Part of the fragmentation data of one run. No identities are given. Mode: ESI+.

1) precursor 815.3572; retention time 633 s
140.079 569 | 158.967 999 | 159.120 526 |
205.043 623 | 304.963 548 | 362.924 602 |
407.106 526 | 448.939 516 | 551.475 526 |
590.718 537 | 669.419 666 | 811.557 602 |
813.476 623 | 813.684 559

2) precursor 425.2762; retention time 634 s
158.968 999 | 224.051 542 | 226.949 590 |
262.092 518 | 287.966 590 | 335.070 530 |
351.138 542 | 358.153 578 | 397.299 518 |
411.362 987 | 419.820 590 | 422.249 530 |
423.207 506 | 423.359 530

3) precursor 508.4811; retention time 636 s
166.088 695 | 233.115 478 | 284.321 456 |
288.131 445 | 289.149 500 | 306.898 522 |
335.168 445 | 391.848 554 | 437.230 923 |
441.289 999 | 471.105 543 | 505.342 793 |
506.397 500 | 506.566 685

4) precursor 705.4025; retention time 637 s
226.949 799 | 286.307 216 | 294.937 371 |
362.924 374 | 430.917 999 | 469.535 233 |
495.261 316 | 498.899 254 | 569.353 237 |
640.374 225 | 701.400 233 | 701.532 337 |
703.422 291 | 703.457 233

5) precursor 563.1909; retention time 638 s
158.961 500 | 226.948 587 | 362.926 405 |
430.911 608 | 435.252 533 | 447.216 445 |
448.214 574 | 461.230 635 | 470.311 398 |
535.301 986 | 536.296 999 | 560.411 614 |
561.313 986 | 561.378 635

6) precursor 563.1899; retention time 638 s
158.958 232 | 226.950 999 | 362.924 690 |
430.912 583 | 435.250 628 | 507.268 195 |
517.255 224 | 534.251 283 | 535.279 512 |
535.293 263 | 536.271 308 | 536.302 334 |
561.320 317 | 561.392 382

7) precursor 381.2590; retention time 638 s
129.981 803 | 187.062 753 | 226.951 688 |
243.936 917 | 244.936 623 | 248.053 655 |
309.124 639 | 361.137 655 | 365.225 573 |
379.182 999 | 379.277 557

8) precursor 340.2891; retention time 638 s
158.965 734 | 257.851 774 | 273.175 999 |
279.872 836 | 296.181 734 | 323.158 917 |
338.333 958

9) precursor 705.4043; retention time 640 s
158.965 250 | 176.146 168 | 226.950 999 |
261.007 181 | 362.920 219 | 389.220 192 |
430.906 876 | 432.919 181 | 566.895 178 |
639.411 198 | 678.163 188 | 683.454 188 |
701.460 349 | 702.370 250

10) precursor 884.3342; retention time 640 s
226.952 575 | 301.212 451 | 447.240 548 |
457.285 477 | 466.523 999 | 467.536 769 |
540.892 442 | 610.933 539 | 615.254 619 |
619.382 513 | 815.502 822 | 816.501 637 |
881.544 663 | 882.596 734

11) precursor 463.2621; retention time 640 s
149.021 470 | 167.027 509 | 177.111 509 |
226.945 421 | 242.277 441 | 267.971 529 |
271.156 500 | 275.151 411 | 306.895 411 |
323.139 500 | 335.163 548 | 461.213 421 |
461.256 774 | 461.332 999

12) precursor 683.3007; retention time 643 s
103.038 620 | 153.090 666 | 158.965 878 |
173.073 666 | 269.204 787 | 331.201 651 |
441.284 636 | 567.237 742 | 581.342 757 |
613.331 862 | 614.364 666 | 679.509 999 |
679.929 742 | 681.479 878

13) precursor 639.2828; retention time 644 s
149.094 279 | 159.966 321 | 223.105 326 |
256.263 268 | 283.260 662 | 297.091 237 |
439.205 284 | 455.309 252 | 569.306 999 |
591.283 315 | 635.911 258 | 636.157 247 |
637.287 300 | 637.388 510

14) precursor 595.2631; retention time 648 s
158.201 419 | 173.077 615 | 175.034 363 |
175.124 363 | 252.875 538 | 303.215 370 |
337.222 405 | 395.896 370 | 525.280 999 |
526.291 706 | 529.994 454 | 547.258 545 |
593.362 412 | 593.567 384

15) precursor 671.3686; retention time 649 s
158.964 917 | 226.948 999 | 257.102 696 |
265.959 696 | 311.298 696 | 362.930 884 |
401.932 655 | 451.951 516 | 469.949 540 |
640.458 622 | 668.403 671 | 669.451 606 |
669.484 729 | 669.613 540

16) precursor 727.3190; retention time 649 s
217.086 578 | 226.949 830 | 270.970 626 |
305.166 818 | 306.119 602 | 307.185 578 |
311.216 626 | 311.290 686 | 311.978 638 |
663.201 818 | 680.204 674 | 685.410 999 |
685.452 782 | 686.442 939

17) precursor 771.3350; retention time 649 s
158.961 492 | 226.949 999 | 265.962 166 |
351.261 181 | 362.928 215 | 415.185 172 |
430.911 350 | 442.289 172 | 498.895 163 |
566.887 227 | 634.891 191 | 648.374 175 |
702.847 191 | 767.559 258

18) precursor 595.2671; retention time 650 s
173.073 845 | 199.097 645 | 204.105 738 |
226.260 861 | 247.105 799 | 363.941 815 |
364.925 676 | 419.926 830 | 456.833 676 |
525.302 999 | 556.296 722 | 573.519 661 |
593.257 707 | 593.640 692

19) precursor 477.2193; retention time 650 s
196.993 587 | 209.147 575 | 228.271 662 |
237.222 512 | 242.296 549 | 243.295 599 |
256.285 575 | 256.306 587 | 270.312 537 |
270.964 599 | 371.224 524 | 441.752 637 |
446.293 787 | 475.306 999

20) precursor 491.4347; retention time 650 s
134.999 999 | 185.891 493 | 240.264 876 |
244.096 641 | 255.909 493 | 366.893 543 |
425.141 616 | 443.175 518 | 443.368 543 |
473.255 530 | 486.729 506 | 488.330 716 |
488.847 518 | 489.785 555

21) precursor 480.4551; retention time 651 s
223.060 43 | 242.284 102 | 242.934 58 |
256.262 49 | 298.159 54 | 413.267 47 |
441.295 999 | 442.299 162 | 443.308 110 |
477.154 62 | 477.291 73 | 477.310 48 |
477.317 94 | 478.315 74

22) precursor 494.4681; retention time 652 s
158.963 290 | 198.083 269 | 226.951 445 |
240.267 404 | 242.287 342 | 243.285 254 |
270.973 264 | 294.940 342 | 362.924 549 |
491.302 321 | 491.531 440 | 492.308 336 |
492.550 999 | 492.598 254

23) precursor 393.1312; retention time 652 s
90.984 378 | 149.020 999 | 158.961 370 |
251.055 362 | 290.043 330 | 302.267 330 |
313.174 441 | 325.060 385 | 326.935 330 |
349.176 346 | 379.295 393 | 390.245 448 |
391.208 323 | 391.384 346

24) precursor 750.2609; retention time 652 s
226.951 63 | 287.105 40 | 362.923 51 |
431.908 40 | 460.917 39 | 467.553 39 |
480.995 39 | 489.260 39 | 693.347 50 |
695.351 54 | 709.375 999 | 710.379 320 |
711.380 414 | 712.380 197

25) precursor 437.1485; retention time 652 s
252.871 493 | 269.005 468 | 290.846 658 |
300.961 594 | 315.149 493 | 367.202 544 |
391.293 531 | 399.201 531 | 413.981 632 |
416.016 531 | 417.190 531 | 432.326 746 |
434.290 999 | 435.210 556

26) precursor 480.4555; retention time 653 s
156.150 56 | 228.264 50 | 312.280 59 |
336.940 61 | 359.230 52 | 410.765 53 |
411.224 58 | 437.429 55 | 441.296 999 |
442.297 264 | 443.305 128 | 473.340 60 |
478.292 90 | 478.732 54

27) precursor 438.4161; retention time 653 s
129.981 487 | 150.137 999 | 155.043 537 |
209.035 562 | 224.146 524 | 235.118 462 |
266.894 524 | 270.309 537 | 317.208 475 |
321.150 475 | 345.183 475 | 351.197 500 |
357.136 512 | 372.176 524

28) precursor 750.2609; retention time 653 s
226.951 113 | 325.056 62 | 336.177 53 |
430.238 69 | 653.323 65 | 684.470 65 |
693.337 70 | 694.362 59 | 709.376 999 |
710.381 641 | 711.372 496 | 712.386 152 |
713.374 67 | 747.570 83

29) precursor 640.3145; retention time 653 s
226.952 682 | 272.101 857 | 341.029 777 |
347.304 967 | 468.401 777 | 474.172 904 |
505.130 730 | 554.424 730 | 555.441 682 |
629.462 793 | 637.385 999 | 637.963 698 |
638.352 730 | 638.599 698

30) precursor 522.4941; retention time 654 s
184.889 356 | 226.949 440 | 270.313 366 |
320.864 401 | 437.227 425 | 441.293 500 |
442.297 361 | 455.301 861 | 477.308 559 |
503.306 351 | 518.842 534 | 519.400 480 |
520.329 707 | 520.580 999

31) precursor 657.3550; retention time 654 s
159.138 237 | 159.962 237 | 173.076 305 |
184.893 254 | 187.151 271 | 252.875 593 |
253.886 254 | 356.265 299 | 383.252 999 |
398.267 248 | 412.868 243 | 432.983 260 |
524.830 237 | 655.372 480

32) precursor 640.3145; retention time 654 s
158.957 671 | 226.948 828 | 243.944 771 |
275.264 671 | 305.124 714 | 311.282 999 |
352.104 671 | 431.916 714 | 457.165 799 |
505.202 671 | 591.275 742 | 628.873 671 |
637.504 714 | 638.379 728

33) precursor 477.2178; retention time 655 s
243.285 745 | 256.272 708 | 256.294 781 |
271.983 908 | 278.194 818 | 358.232 799 |
377.186 890 | 406.918 835 | 430.920 763 |
435.048 726 | 460.284 763 | 475.334 999 |
475.492 927 | 477.221 890

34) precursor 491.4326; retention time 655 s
164.920 639 | 216.921 932 | 240.265 586 |
242.287 626 | 307.112 533 | 352.810 546 |
445.284 586 | 455.310 999 | 475.256 573 |
488.329 706 | 488.829 573 | 489.347 599 |
489.420 680 | 489.775 599

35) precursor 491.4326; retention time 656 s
158.958 702 | 199.124 999 | 218.919 718 |
223.111 702 | 240.268 733 | 242.286 889 |
248.803 749 | 373.143 780 | 376.908 733 |
457.254 765 | 488.244 749 | 488.284 749 |
488.776 968 | 489.333 983

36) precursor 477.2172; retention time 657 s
149.018 567 | 228.096 594 | 243.937 648 |
252.878 635 | 256.278 688 | 270.977 580 |
371.205 648 | 419.241 770 | 441.304 999 |
474.099 756 | 474.310 837 | 474.347 688 |
475.315 945 | 475.508 661

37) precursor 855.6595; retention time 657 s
226.947 118 | 272.170 65 | 291.352 65 |
362.922 83 | 430.913 80 | 438.501 231 |
439.499 158 | 441.296 999 | 441.364 68 |
442.300 299 | 634.741 72 | 760.477 62 |
770.850 92 | 853.587 69

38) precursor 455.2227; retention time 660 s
217.168 401 | 273.064 545 | 288.142 443 |
289.096 443 | 343.142 432 | 369.184 401 |
386.174 484 | 390.267 545 | 407.337 401 |
424.263 463 | 452.790 463 | 453.212 999 |
453.250 906 | 453.514 927

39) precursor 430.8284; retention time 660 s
141.162 85 | 149.022 126 | 158.962 248 |
167.033 132 | 226.951 999 | 252.875 146 |
259.073 85 | 259.121 89 | 294.939 105 |
349.254 84 | 352.310 93 | 364.884 85 |
367.278 89 | 429.316 175

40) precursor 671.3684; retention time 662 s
158.967 999 | 226.954 686 | 239.147 389 |
301.209 435 | 362.926 458 | 401.935 595 |
418.276 511 | 430.911 412 | 506.912 435 |
668.403 534 | 669.335 389 | 669.413 862 |
669.475 671 | 669.544 458

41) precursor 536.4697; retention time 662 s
146.968 298 | 284.294 999 | 286.311 353 |
307.800 280 | 331.267 311 | 404.911 298 |
439.242 323 | 441.204 298 | 456.322 469 |
466.548 274 | 467.248 274 | 498.281 262 |
533.320 268 | 534.358 329

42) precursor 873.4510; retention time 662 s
158.965 132 | 221.023 112 | 226.951 334 |
438.498 433 | 439.508 128 | 441.297 702 |
442.300 351 | 455.311 999 | 455.397 107 |
456.312 423 | 457.325 144 | 473.839 111 |
566.886 120 | 871.540 112

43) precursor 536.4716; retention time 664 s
129.994 705 | 156.987 599 | 158.958 564 |
175.949 705 | 226.949 999 | 265.959 905 |
285.299 541 | 318.792 776 | 340.351 564 |
461.328 635 | 468.080 623 | 471.789 564 |
520.604 576 | 533.831 635

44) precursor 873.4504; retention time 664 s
158.961 173 | 173.087 113 | 226.950 578 |
265.967 103 | 438.499 509 | 439.507 437 |
440.508 120 | 441.296 629 | 442.300 157 |
455.312 999 | 456.317 495 | 498.882 113 |
566.878 108 | 870.553 117

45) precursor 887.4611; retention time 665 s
171.004 64 | 226.959 63 | 311.919 63 |
342.977 64 | 349.173 63 | 388.858 77 |
437.244 72 | 455.312 999 | 456.315 141 |
457.269 96 | 883.582 72 | 884.575 110 |
885.496 133 | 885.542 128

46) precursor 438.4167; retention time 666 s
165.021 385 | 167.031 401 | 214.252 393 |
253.877 369 | 297.050 418 | 306.890 401 |
335.403 377 | 343.372 385 | 367.669 409 |
371.161 745 | 389.184 418 | 422.959 491 |
423.990 401 | 435.294 999

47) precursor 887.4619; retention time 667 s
150.053 63 | 226.947 124 | 297.184 65 |
315.146 78 | 315.167 104 | 455.312 999 |
456.316 290 | 457.322 64 | 458.310 63 |
471.276 67 | 506.982 60 | 607.251 68 |
884.582 69 | 885.510 110

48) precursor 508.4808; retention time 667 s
155.145 292 | 200.103 292 | 238.234 297 |
242.287 297 | 306.888 454 | 384.187 308 |
437.221 362 | 441.297 999 | 442.289 475 |
469.329 394 | 480.516 324 | 506.362 329 |
506.434 400 | 506.563 648

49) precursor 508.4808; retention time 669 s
188.102 134 | 218.080 126 | 256.300 137 |
257.110 132 | 284.327 192 | 306.896 140 |
337.156 158 | 395.242 132 | 430.436 148 |
437.236 237 | 441.295 999 | 465.373 142 |
471.099 229 | 506.559 424

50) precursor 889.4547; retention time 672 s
133.987 110 | 189.137 122 | 226.950 434 |
362.924 115 | 455.312 999 | 456.280 149 |
456.316 423 | 593.240 154 | 610.319 115 |
625.340 113 | 817.555 131 | 847.459 135 |
886.614 193 | 887.763 133

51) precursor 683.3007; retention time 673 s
158.960 355 | 187.112 422 | 207.050 392 |
267.098 355 | 331.164 392 | 339.303 392 |
478.540 377 | 520.326 355 | 585.170 385 |
613.342 585 | 679.601 422 | 680.407 466 |
681.427 999 | 681.510 355

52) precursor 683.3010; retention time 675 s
164.068 517 | 190.933 719 | 191.068 505 |
225.131 617 | 272.128 606 | 274.230 561 |
413.250 539 | 427.222 517 | 549.083 527 |
613.348 999 | 614.350 629 | 648.938 651 |
650.505 550 | 680.408 707

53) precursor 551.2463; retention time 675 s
130.157 999 | 217.110 563 | 243.118 563 |
254.280 654 | 353.223 631 | 417.231 746 |
464.513 976 | 481.272 896 | 482.258 953 |
504.251 586 | 518.324 563 | 548.021 666 |
548.384 586 | 549.358 746

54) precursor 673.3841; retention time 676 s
226.950 518 | 259.073 286 | 263.195 264 |
267.132 270 | 442.295 248 | 585.518 270 |
598.449 328 | 629.383 254 | 669.468 359 |
669.962 999 | 670.474 761 | 670.966 433 |
671.392 994 | 671.493 783

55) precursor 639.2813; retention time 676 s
139.073 533 | 154.999 602 | 165.015 590 |
200.950 556 | 243.108 533 | 254.145 533 |
283.261 999 | 311.332 522 | 392.231 715 |
398.950 568 | 567.858 613 | 628.879 522 |
637.464 511 | 639.291 624

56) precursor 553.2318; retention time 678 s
144.016 47 | 158.959 65 | 441.211 172 |
442.231 73 | 497.279 999 | 498.277 417 |
499.285 112 | 529.244 48 | 539.298 43 |
550.627 233 | 550.711 47 | 551.248 46 |
551.350 420 | 551.630 79

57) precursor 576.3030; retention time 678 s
226.947 129 | 269.061 135 | 307.104 402 |
363.169 725 | 364.165 147 | 365.176 125 |
419.232 149 | 420.239 129 | 475.298 535 |
476.301 121 | 520.356 999 | 521.355 258 |
573.406 222 | 573.458 139

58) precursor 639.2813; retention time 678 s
108.079 999 | 109.101 511 | 199.090 364 |
226.072 364 | 227.961 434 | 271.157 464 |
283.262 743 | 401.933 658 | 432.925 472 |
557.423 410 | 596.548 379 | 637.299 619 |
637.389 410 | 637.464 472

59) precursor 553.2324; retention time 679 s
184.102 71 | 189.134 108 | 242.275 71 |
255.286 86 | 273.111 79 | 287.147 71 |
299.355 75 | 441.211 184 | 497.278 999 |
498.280 462 | 550.627 98 | 551.352 549 |
551.560 98 | 551.635 157

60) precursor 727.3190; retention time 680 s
139.113 509 | 341.181 527 | 452.317 518 |
455.275 999 | 456.285 657 | 465.213 444 |
589.477 851 | 666.493 481 | 685.430 832 |
686.436 546 | 704.974 518 | 723.531 453 |
724.534 500 | 725.503 629

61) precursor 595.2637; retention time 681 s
155.030 623 | 158.921 999 | 226.891 763 |
245.046 537 | 294.852 516 | 321.055 559 |
336.855 505 | 355.135 591 | 456.176 494 |
464.371 505 | 509.193 774 | 525.138 623 |
592.276 698 | 593.205 849

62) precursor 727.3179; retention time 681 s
226.883 466 | 263.064 466 | 337.958 533 |
524.681 592 | 532.172 466 | 554.688 466 |
589.313 999 | 590.320 576 | 658.198 500 |
667.279 550 | 685.237 999 | 686.244 923 |
723.289 516 | 725.386 525

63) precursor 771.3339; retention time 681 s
108.053 230 | 122.060 414 | 158.918 426 |
226.885 999 | 362.822 301 | 430.798 503 |
437.159 230 | 439.129 199 | 447.119 250 |
498.760 390 | 566.734 437 | 707.245 254 |
768.655 219 | 769.427 219

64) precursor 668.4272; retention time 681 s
135.078 663 | 158.030 520 | 158.917 655 |
191.124 680 | 226.888 999 | 237.151 739 |
283.183 655 | 294.862 512 | 374.991 596 |
395.181 982 | 430.789 546 | 498.760 579 |
633.343 647 | 666.323 554

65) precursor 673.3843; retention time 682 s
129.954 71 | 135.042 64 | 158.923 50 |
167.025 45 | 203.123 44 | 226.885 55 |
243.109 42 | 340.071 44 | 430.796 64 |
469.790 49 | 669.288 63 | 669.780 66 |
671.196 89 | 671.313 999

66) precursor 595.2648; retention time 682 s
137.094 544 | 158.921 556 | 186.040 633 |
209.040 633 | 213.052 556 | 268.258 595 |
311.212 582 | 419.124 582 | 457.708 569 |
523.136 544 | 525.137 999 | 526.144 734 |
592.336 645 | 593.258 544

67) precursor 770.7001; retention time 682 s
122.061 156 | 157.130 127 | 158.915 109 |
226.887 999 | 293.026 101 | 294.857 119 |
362.820 132 | 428.112 101 | 429.760 105 |
430.796 238 | 498.755 230 | 634.705 251 |
702.673 121 | 767.324 111

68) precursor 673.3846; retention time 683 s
226.951 46 | 238.229 52 | 257.100 36 |
359.156 30 | 401.932 70 | 469.921 36 |
634.512 37 | 669.479 82 | 669.966 45 |
670.474 70 | 670.963 44 | 671.395 77 |
671.501 999 | 673.376 76

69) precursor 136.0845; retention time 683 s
68.098 148 | 106.065 253 | 107.073 118 |
108.079 102 | 120.080 118 | 121.087 999 |
122.094 148

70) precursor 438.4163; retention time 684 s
111.118 749 | 142.124 588 | 214.252 646 |
242.278 676 | 243.298 764 | 367.119 793 |
371.163 793 | 372.176 661 | 389.177 558 |
421.335 529 | 435.203 999 | 435.909 617 |
436.237 588 | 436.487 558

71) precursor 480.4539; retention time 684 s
138.129 227 | 154.970 213 | 167.139 242 |
236.983 204 | 242.281 204 | 256.264 279 |
266.151 275 | 267.191 204 | 377.651 218 |
411.065 237 | 411.731 232 | 441.296 999 |
442.299 360 | 475.063 208

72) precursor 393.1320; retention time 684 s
145.026 525 | 158.964 724 | 226.954 999 |
233.973 525 | 257.003 487 | 262.899 587 |
265.957 462 | 325.072 562 | 327.696 674 |
350.949 450 | 353.178 525 | 390.319 662 |
391.145 500 | 391.190 500

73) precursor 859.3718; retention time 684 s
132.984 535 | 158.963 676 | 160.124 545 |
184.892 525 | 201.117 575 | 217.107 575 |
226.949 999 | 237.121 525 | 294.940 525 |
409.203 515 | 438.499 928 | 442.288 807 |
855.168 666 | 855.540 575

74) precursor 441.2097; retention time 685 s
175.032 60 | 271.142 52 | 294.101 57 |
298.165 59 | 315.126 64 | 377.366 75 |
385.722 54 | 386.273 60 | 409.389 52 |
437.232 52 | 438.242 71 | 438.502 999 |
439.246 85 | 439.508 352

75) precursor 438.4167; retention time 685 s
109.022 512 | 150.024 537 | 157.849 562 |
165.011 737 | 214.255 924 | 214.958 500 |
225.155 725 | 242.284 574 | 286.298 574 |
299.132 562 | 371.158 999 | 423.402 525 |
435.220 787 | 435.374 537

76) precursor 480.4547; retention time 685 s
153.167 460 | 155.066 509 | 167.039 509 |
243.945 441 | 278.096 421 | 295.153 460 |
311.193 587 | 315.080 490 | 355.737 460 |
441.295 999 | 442.301 813 | 448.087 490 |
466.399 460 | 477.271 450

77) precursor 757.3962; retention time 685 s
108.081 628 | 150.133 486 | 228.208 539 |
259.167 451 | 265.962 716 | 309.209 548 |
317.065 495 | 323.170 504 | 490.857 504 |
688.499 495 | 689.521 539 | 711.490 760 |
754.603 645 | 755.456 999

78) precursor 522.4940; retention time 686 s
216.920 122 | 226.952 133 | 270.271 186 |
270.314 149 | 320.868 181 | 341.670 131 |
390.142 124 | 455.312 223 | 480.046 126 |
480.517 459 | 481.507 131 | 506.522 138 |
519.391 147 | 520.581 999

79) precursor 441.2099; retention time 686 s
138.097 82 | 166.078 93 | 217.098 80 |
220.191 77 | 273.065 93 | 275.124 176 |
315.159 134 | 371.118 84 | 371.166 87 |
389.180 82 | 438.239 98 | 438.501 999 |
439.234 85 | 439.505 695

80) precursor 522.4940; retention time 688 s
184.885 260 | 226.949 562 | 254.278 348 |
270.313 757 | 320.865 330 | 442.306 307 |
455.308 534 | 456.314 376 | 480.510 715 |
486.797 256 | 503.312 265 | 520.012 260 |
520.333 525 | 520.585 999

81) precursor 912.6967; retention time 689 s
265.959 129 | 375.223 103 | 494.566 999 |
495.567 277 | 522.583 115 | 538.257 129 |
565.234 111 | 569.331 94 | 605.888 90 |
687.496 110 | 776.620 104 | 811.507 103 |
909.638 120 | 909.731 94

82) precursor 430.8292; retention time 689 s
90.977 146 | 158.961 162 | 226.949 999 |
227.138 87 | 227.951 79 | 249.139 88 |
311.299 77 | 362.931 70 | 416.252 70 |
428.228 67 | 428.291 123 | 429.161 111 |
429.242 128 | 429.314 231

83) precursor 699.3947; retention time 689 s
158.962 659 | 226.952 999 | 277.084 304 |
311.292 382 | 362.921 473 | 430.914 618 |
498.901 313 | 566.890 541 | 690.785 313 |
696.413 295 | 696.591 500 | 697.417 322 |
697.516 918 | 697.594 668

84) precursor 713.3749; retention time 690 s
189.161 274 | 226.951 349 | 231.135 236 |
245.139 290 | 287.143 247 | 344.924 268 |
440.287 279 | 605.489 252 | 647.493 242 |
671.514 263 | 710.122 344 | 711.157 263 |
711.425 999 | 713.376 258

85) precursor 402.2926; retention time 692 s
105.069 369 | 132.100 388 | 133.085 456 |
150.087 786 | 158.963 621 | 187.128 456 |
200.945 417 | 226.957 834 | 265.962 999 |
283.266 504 | 335.165 592 | 360.326 427 |
370.179 388 | 400.276 708

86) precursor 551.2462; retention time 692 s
124.126 513 | 127.036 495 | 127.110 522 |
136.114 495 | 150.127 810 | 171.069 603 |
186.087 459 | 192.092 477 | 254.284 594 |
283.319 450 | 388.858 486 | 481.259 999 |
521.591 441 | 548.883 459

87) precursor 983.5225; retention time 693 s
183.134 317 | 226.952 549 | 243.941 366 |
281.196 387 | 362.912 394 | 388.865 324 |
418.277 309 | 528.878 338 | 589.498 338 |
598.324 352 | 607.401 359 | 671.477 999 |
672.479 464 | 685.459 331

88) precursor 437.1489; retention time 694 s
129.946 370 | 148.975 378 | 166.984 362 |
214.192 346 | 242.216 362 | 265.881 401 |
363.121 346 | 371.043 424 | 372.046 409 |
373.114 448 | 399.175 354 | 434.150 779 |
435.089 590 | 435.150 999

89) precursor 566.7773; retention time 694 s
158.914 848 | 226.880 800 | 265.873 262 |
278.086 192 | 294.847 641 | 362.814 999 |
412.189 214 | 430.777 829 | 464.396 214 |
520.432 284 | 522.407 247 | 529.149 195 |
565.164 284 | 565.197 358

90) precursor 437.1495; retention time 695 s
131.074 666 | 167.937 923 | 214.125 681 |
244.841 635 | 252.754 575 | 292.992 635 |
300.803 666 | 300.976 605 | 305.976 605 |
364.876 651 | 370.927 620 | 434.012 999 |
434.948 575 | 435.113 635

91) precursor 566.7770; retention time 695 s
150.033 128 | 158.865 502 | 158.890 125 |
159.870 162 | 226.809 924 | 227.815 128 |
270.100 125 | 282.132 183 | 294.755 144 |
362.698 999 | 363.706 250 | 516.996 154 |
522.292 154 | 564.984 128

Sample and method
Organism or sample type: Cyanobacteria
Mass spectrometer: maXis
Study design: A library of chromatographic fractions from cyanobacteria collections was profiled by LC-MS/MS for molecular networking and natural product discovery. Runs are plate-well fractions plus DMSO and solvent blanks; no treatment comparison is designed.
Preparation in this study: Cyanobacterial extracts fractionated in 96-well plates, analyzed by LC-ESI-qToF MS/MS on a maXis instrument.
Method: LC-ESI-qToF MS/MS, maXis
Dataset: Cyanobacteria
